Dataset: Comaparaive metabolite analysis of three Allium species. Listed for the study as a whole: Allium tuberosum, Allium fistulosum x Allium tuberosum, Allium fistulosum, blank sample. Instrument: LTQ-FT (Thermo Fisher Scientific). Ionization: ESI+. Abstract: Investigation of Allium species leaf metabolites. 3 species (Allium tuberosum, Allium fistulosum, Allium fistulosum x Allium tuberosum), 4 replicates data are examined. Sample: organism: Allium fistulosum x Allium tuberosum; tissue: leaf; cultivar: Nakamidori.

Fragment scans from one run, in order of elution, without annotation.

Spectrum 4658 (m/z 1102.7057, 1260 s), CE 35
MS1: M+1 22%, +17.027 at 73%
Major (over 50%) | 666.388 665.276
Moderate (15 to 50%) | 1084.643 1083.582 1044.505 648.374 647.389 485.370
Minor (up to 15%) | 1074.480 1043.372 989.324 971.468 970.490 893.459 892.509 891.558 875.437 860.162 859.261 835.154 834.380 745.397 632.144 620.404 619.347 608.388 607.339 536.272 514.185 505.245 504.226 487.302 486.299 391.329 357.156 339.238

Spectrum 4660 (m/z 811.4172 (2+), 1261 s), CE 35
Major (over 50%) | 736.581
Moderate (15 to 50%) | 1164.502 737.485 680.529 679.914
Minor (up to 15%) | 1222.631 1221.558 1166.520 1165.484 1066.479 1065.519 994.437 801.651 794.440 793.544 792.776 788.731 787.941 728.426 727.731 723.089 722.342 681.396 671.321 666.520 665.849 456.252 308.247

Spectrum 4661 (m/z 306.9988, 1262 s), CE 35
Major (over 50%) | 265.899
Minor (up to 15%) | 289.037 283.302 261.165 224.030 129.954

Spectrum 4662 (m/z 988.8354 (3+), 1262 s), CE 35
Major (over 50%) | 1396.211 1395.597 928.686
Moderate (15 to 50%) | 1856.832 1855.813 1500.594 1344.470 1107.551 1070.169 824.341 810.063 554.516
Minor (up to 15%) | 1501.566 1462.652 1397.156 1387.442 1345.516 1234.158 1220.684 1170.557 1169.904 1158.663 1108.540 1106.267 1105.540 1101.409 1061.481 931.872 931.177 919.746 862.854 825.362 753.355 732.012 624.399 496.294

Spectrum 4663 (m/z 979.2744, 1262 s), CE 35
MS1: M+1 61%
Major (over 50%) | 961.190 949.827 943.475 915.024 873.450 790.344 774.341 770.796 756.077 737.867 730.735 717.212 655.437 609.439 572.861
Moderate (15 to 50%) | 960.435 942.521 855.640 837.688 817.482 811.282 810.517 792.906 762.083 740.162 637.412 636.304 624.288 620.649 586.462 537.162 533.185 497.407 440.348 438.149 413.494

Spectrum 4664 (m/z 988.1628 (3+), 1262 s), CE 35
Major (over 50%) | 1395.758 928.401
Moderate (15 to 50%) | 1855.787 1500.703 1344.600 1107.491 1069.732 969.077 930.525 824.374 810.054 731.803 624.581 554.419
Minor (up to 15%) | 1462.948 1401.992 1386.710 1334.562 1245.531 1226.876 1170.082 1105.650 1029.529 919.535 910.452 882.390 829.068 825.413 811.037 781.332 753.562 684.556 639.293 612.795 525.027 496.145

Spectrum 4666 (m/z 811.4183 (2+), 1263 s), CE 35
Major (over 50%) | 736.571
Moderate (15 to 50%) | 1164.550 737.544 680.084
Minor (up to 15%) | 1222.669 1221.560 1166.655 1165.514 1066.462 1065.468 995.601 994.505 801.677 794.052 793.252 788.528 787.812 727.647 723.556 722.682 680.965 666.905 666.084 456.167 308.170

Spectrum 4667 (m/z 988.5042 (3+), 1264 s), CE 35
Major (over 50%) | 1395.702 928.361
Moderate (15 to 50%) | 1855.855 1500.604 1344.486 1107.555 1069.959 824.349 809.935
Minor (up to 15%) | 1838.964 1501.632 1387.155 1234.796 1233.935 1170.028 1158.440 1108.547 1105.580 1101.369 1070.628 1061.972 1061.123 931.094 929.065 924.861 919.905 919.302 887.207 859.660 825.269 753.438 732.809 731.840 624.558 554.357 496.262

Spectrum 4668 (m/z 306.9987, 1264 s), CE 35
Major (over 50%) | 265.954
Minor (up to 15%) | 289.167 283.940 283.084 279.874 278.969 269.706 263.190 261.090 244.170 224.066 130.143

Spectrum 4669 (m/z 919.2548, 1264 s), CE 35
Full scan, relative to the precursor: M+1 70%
Major (over 50%) | 894.332 757.018
Moderate (15 to 50%) | 904.494 900.656 891.501 889.700 875.997 875.054 861.774 860.125 850.781 838.201 836.551 801.484 799.087 756.153 739.161 676.387 622.086 583.307 287.141
Minor (up to 15%) | 902.810 859.019 809.403 803.659 693.736 635.309 580.588 557.231 549.234 515.530 511.059 449.191 447.145 384.027 368.429

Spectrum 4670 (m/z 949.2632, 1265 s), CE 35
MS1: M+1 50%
Major (over 50%) | 786.814
Moderate (15 to 50%) | 931.349 903.627 883.192 841.953 806.694 787.649 764.768 745.431 624.640 623.047 530.414 460.501
Minor (up to 15%) | 930.196 913.022 905.568 904.244 895.652 889.383 838.406 820.062 740.295 739.233 717.003 677.285 650.096 641.211 632.530 563.472 500.710 445.343 369.219 363.897 353.188 339.420 338.755

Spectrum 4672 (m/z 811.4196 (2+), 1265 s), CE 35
Major (over 50%) | 736.577
Moderate (15 to 50%) | 1164.534 680.095
Minor (up to 15%) | 1222.588 1221.568 1166.710 1165.573 1066.541 1065.442 994.440 801.837 794.430 793.711 788.979 788.110 737.542 727.765 723.562 722.623 680.988 667.155 666.074 456.221 308.156

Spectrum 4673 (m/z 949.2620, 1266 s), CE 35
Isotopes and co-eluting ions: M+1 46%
Major (over 50%) | 787.004
Moderate (15 to 50%) | 931.337 885.208 787.634 746.471 739.664 650.261 649.442 561.139 323.272
Minor (up to 15%) | 930.456 912.758 888.500 859.383 814.696 769.212 768.304 705.428 683.755 672.903 636.014 625.319 624.493 593.389 586.421 574.189 571.552 557.307 460.306 449.226 438.045 431.027 400.302 375.412 287.234 281.205

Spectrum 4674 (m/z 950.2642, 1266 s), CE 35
Major (over 50%) | 932.291 808.521 626.065
Moderate (15 to 50%) | 924.610 904.265 887.891 881.620 869.130 796.080 787.893 779.665 769.606 744.224 727.713 655.293 651.549 650.279 608.195 571.368 557.498 494.420
Minor (up to 15%) | 895.713 885.896 833.906 772.525 748.653 708.759 625.254 580.210 532.847 488.104 475.434 460.229 430.932 395.174 361.069

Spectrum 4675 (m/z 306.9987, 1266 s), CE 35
Major (over 50%) | 265.884
Minor (up to 15%) | 289.106 288.289 280.034 262.923 261.107 130.163

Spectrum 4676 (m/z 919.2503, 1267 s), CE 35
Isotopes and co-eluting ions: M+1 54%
Major (over 50%) | 756.644
Moderate (15 to 50%) | 900.921 887.899 875.907 875.245 802.592 782.866 757.277 739.279 721.397 600.240 577.179 311.090
Minor (up to 15%) | 901.702 899.833 894.378 878.648 859.131 804.196 799.163 798.396 741.215 705.299 695.426 667.694 646.448 632.090 610.795 593.036 579.362 525.030 445.093 443.279 365.366 340.851 338.890

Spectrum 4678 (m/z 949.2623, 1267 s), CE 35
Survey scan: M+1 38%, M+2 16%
Major (over 50%) | 867.000 787.038 329.047
Moderate (15 to 50%) | 916.770 901.052 787.661 786.145 736.218 707.653 687.279 650.119 649.458 625.293 624.461 619.136 616.360 611.039 575.012 557.009 427.297 369.022
Minor (up to 15%) | 931.473 906.875 887.743 875.594 859.152 833.095 823.657 816.843 791.245 768.473 593.339 538.354 421.406 410.999 363.293

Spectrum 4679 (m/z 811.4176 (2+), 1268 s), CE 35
Major (over 50%) | 737.083 736.358 680.059
Moderate (15 to 50%) | 1165.556 1164.557 788.116 723.223 681.017 665.787
Minor (up to 15%) | 1358.655 1223.676 1222.589 1221.583 1166.455 1066.538 1065.520 995.451 994.431 801.742 794.688 793.677 792.995 789.027 780.421 737.940 728.560 727.749 722.390 682.315 666.492 555.402 538.318 456.286 438.981 421.310 308.209

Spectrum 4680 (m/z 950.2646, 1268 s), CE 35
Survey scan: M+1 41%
Major (over 50%) | 931.948 920.340 896.831 882.702 833.553 787.541 785.725 776.221 708.658
Moderate (15 to 50%) | 918.608 914.443 900.524 868.167 861.516 857.558 853.666 816.559 786.894 770.799 769.463 754.260 688.339 682.098 650.295 638.289 626.354 615.632 604.601 512.670 495.347 492.295 460.306 352.116 336.860
Minor (up to 15%) | 881.165 472.313

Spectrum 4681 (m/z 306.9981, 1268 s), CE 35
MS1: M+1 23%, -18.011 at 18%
Major (over 50%) | 266.051
Moderate (15 to 50%) | 289.113 279.903 247.197 130.006
Minor (up to 15%) | 298.678 298.055 292.096 290.988 288.256 287.160 283.171 276.974 268.246 264.029 260.930 257.211 251.069 249.034 242.731 240.979 237.164 235.234 233.234 231.137 229.878 225.144 220.167 217.121 216.180 207.047 204.990 201.012 200.224 191.062 188.234

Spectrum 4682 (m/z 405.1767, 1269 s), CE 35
Major (over 50%) | 243.158
Minor (up to 15%) | 387.006 377.070 373.067 363.832 360.383 345.139 330.948 290.944 225.257

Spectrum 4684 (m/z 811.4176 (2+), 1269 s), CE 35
Major (over 50%) | 737.035 736.375
Moderate (15 to 50%) | 1164.565 788.130 722.666 680.452 679.842
Minor (up to 15%) | 1358.670 1222.551 1221.529 1166.569 1165.529 1067.557 1066.501 1065.501 995.448 994.407 801.856 794.068 793.185 788.973 780.509 737.937 728.448 727.724 723.679 681.055 666.514 665.808 626.358 538.312 456.181 439.077 308.320

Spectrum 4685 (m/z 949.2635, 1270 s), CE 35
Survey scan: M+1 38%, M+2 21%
Major (over 50%) | 786.708
Moderate (15 to 50%) | 928.012 901.017 624.863
Minor (up to 15%) | 935.123 931.338 930.369 919.155 910.135 904.424 902.084 897.834 880.998 838.859 834.408 826.136 792.692 767.766 759.296 745.508 723.382 713.397 679.294 540.406 512.674 491.095 485.355 483.156 471.418 449.358 445.190 410.373 385.160 339.009 323.143 268.143

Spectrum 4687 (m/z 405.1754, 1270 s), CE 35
Major (over 50%) | 243.120
Moderate (15 to 50%) | 331.008 291.138
Minor (up to 15%) | 396.338 390.207 387.888 387.229 376.299 373.035 369.307 363.682 360.138 359.393 345.042 334.748 319.273 315.004 306.853 304.826 282.134

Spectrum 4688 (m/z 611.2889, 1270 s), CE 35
Major (over 50%) | 449.232 398.228
Moderate (15 to 50%) | 578.215 450.284 448.186 399.285 397.227
Minor (up to 15%) | 593.268 592.382 579.240 438.166 437.258 436.253 435.321 434.189 414.187 369.188 368.168 367.288 366.203 365.214 287.169 237.192 236.111 196.101 195.094

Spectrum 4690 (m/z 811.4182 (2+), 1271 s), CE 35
Major (over 50%) | 736.593
Moderate (15 to 50%) | 1164.539 788.099 737.483 722.661 680.541 679.883
Minor (up to 15%) | 1222.629 1221.524 1166.615 1165.554 1066.538 1065.479 995.443 994.468 801.732 794.023 793.097 789.066 727.662 681.423 667.133 666.060 538.207 308.127

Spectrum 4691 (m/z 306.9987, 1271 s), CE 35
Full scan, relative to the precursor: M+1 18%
Major (over 50%) | 265.927
Minor (up to 15%) | 289.197

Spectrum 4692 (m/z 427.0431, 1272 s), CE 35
Major (over 50%) | 411.010
Moderate (15 to 50%) | 409.193
Minor (up to 15%) | 418.504 412.003 410.393 408.308 400.820 399.148 398.022 395.058 388.314 383.299 381.239 380.006 377.361 369.267 365.968 355.178 354.158 353.188 350.380 338.194 307.153 296.980 295.005 294.000 279.051 278.196 265.121 228.849 204.871

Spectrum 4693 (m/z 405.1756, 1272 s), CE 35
Major (over 50%) | 386.854 330.973 291.101
Moderate (15 to 50%) | 377.018 373.050 348.864 249.258 243.144
Minor (up to 15%) | 396.186 391.290 390.127 378.419 363.229 360.300 359.300 347.146 345.156 343.222 332.869 328.286 327.240 318.997 305.003 301.282 292.222 286.980 285.011 283.149 273.157 263.008 260.261 259.117 247.072 223.182 213.194 177.054

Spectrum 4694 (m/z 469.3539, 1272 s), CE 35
Major (over 50%) | 451.037 423.078
Moderate (15 to 50%) | 454.991 453.177 438.926 437.048 425.195 405.060 395.074 380.146 365.352 353.168 348.197 346.173 314.120 307.157 289.044
Minor (up to 15%) | 454.163 452.116 447.982 442.260 438.314 432.944 420.202 411.082 408.888 398.471 396.476 394.154 386.196 378.928 363.026 339.002 322.138 321.072 255.117
